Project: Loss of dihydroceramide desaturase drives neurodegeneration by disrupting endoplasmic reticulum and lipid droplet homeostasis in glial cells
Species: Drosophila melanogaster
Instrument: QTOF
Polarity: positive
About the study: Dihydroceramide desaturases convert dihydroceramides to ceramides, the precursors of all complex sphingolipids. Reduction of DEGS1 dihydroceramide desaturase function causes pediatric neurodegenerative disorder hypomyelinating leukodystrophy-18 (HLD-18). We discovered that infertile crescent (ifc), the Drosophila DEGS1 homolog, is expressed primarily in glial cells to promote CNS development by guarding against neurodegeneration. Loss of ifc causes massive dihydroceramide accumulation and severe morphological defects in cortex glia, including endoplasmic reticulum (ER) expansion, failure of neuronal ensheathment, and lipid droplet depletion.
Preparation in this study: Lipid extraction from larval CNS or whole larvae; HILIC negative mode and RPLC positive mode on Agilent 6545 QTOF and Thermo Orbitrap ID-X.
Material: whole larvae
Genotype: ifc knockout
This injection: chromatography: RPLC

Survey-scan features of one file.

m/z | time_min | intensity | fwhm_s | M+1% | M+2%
201.111 | 3.24 | 3.0e3 | 4 | - | -
261.133 | 3.24 | 2.9e3 | 4 | - | -
55.054 | 3.24 | 2.1e3 | 5 | - | -
99.044 | 3.24 | 2.1e3 | 5 | - | -
209.190 | 3.24 | 2.0e3 | 6 | - | -
576.169 | 3.24 | 1.9e3 | 5 | 33 | -
752.132 | 3.24 | 1.8e3 | 5 | - | -
83.085 | 3.24 | 1.5e3 | 6 | - | -
173.081 | 3.25 | 8.5e3 | 5 | - | -
429.333 | 3.25 | 4.6e3 | 6 | 37 | -
564.397 | 3.25 | 3.7e3 | 6 | 41 | 15
415.317 | 3.25 | 3.0e3 | 6 | - | -
57.070 | 3.25 | 2.5e3 | 7 | - | -
554.187 | 3.25 | 2.3e3 | 4 | - | -
597.303 | 3.25 | 6.9e3 | 5 | 29 | -
337.274 | 3.25 | 6.5e3 | 5 | 25 | -
148.061 | 3.25 | 6.1e3 | 6 | - | -
443.348 | 3.25 | 4.5e3 | 6 | - | -
579.293 | 3.25 | 3.9e3 | 5 | 32 | -
102.056 | 3.25 | 3.5e3 | 7 | - | -
146.125 | 3.25 | 3.0e3 | 6 | - | -
401.285 | 3.25 | 2.6e3 | 5 | 24 | -
1100.752 | 3.25 | 1.7e3 | 7 | 60 | -
559.394 | 3.26 | 8.4e3 | 6 | 56 | -
619.285 | 3.26 | 2.6e3 | 5 | - | -
366.225 | 3.26 | 1.6e3 | 6 | - | -
459.370 | 3.26 | 1.4e3 | 6 | - | -
85.028 | 3.27 | 6.0e3 | 6 | - | -
344.243 | 3.27 | 3.3e3 | 5 | 23 | -
624.395 | 3.29 | 2.3e3 | 4 | 37 | -
411.333 | 3.30 | 4.1e3 | 5 | 30 | -
1056.724 | 3.30 | 2.0e3 | 6 | 63 | 25
244.264 | 3.32 | 2.1e3 | 5 | - | -
1012.698 | 3.35 | 3.2e3 | 6 | 53 | -
329.317 | 3.35 | 2.0e3 | 5 | - | -
518.325 | 3.35 | 3.9e3 | 5 | 36 | -
217.129 | 3.35 | 2.3e3 | 15 | - | -
144.982 | 3.35 | 2.2e3 | 62 | - | -
924.787 | 3.35 | 1.3e3 | 94 | - | -
493.856 | 3.36 | 6.9e3 | 5 | 14 | -
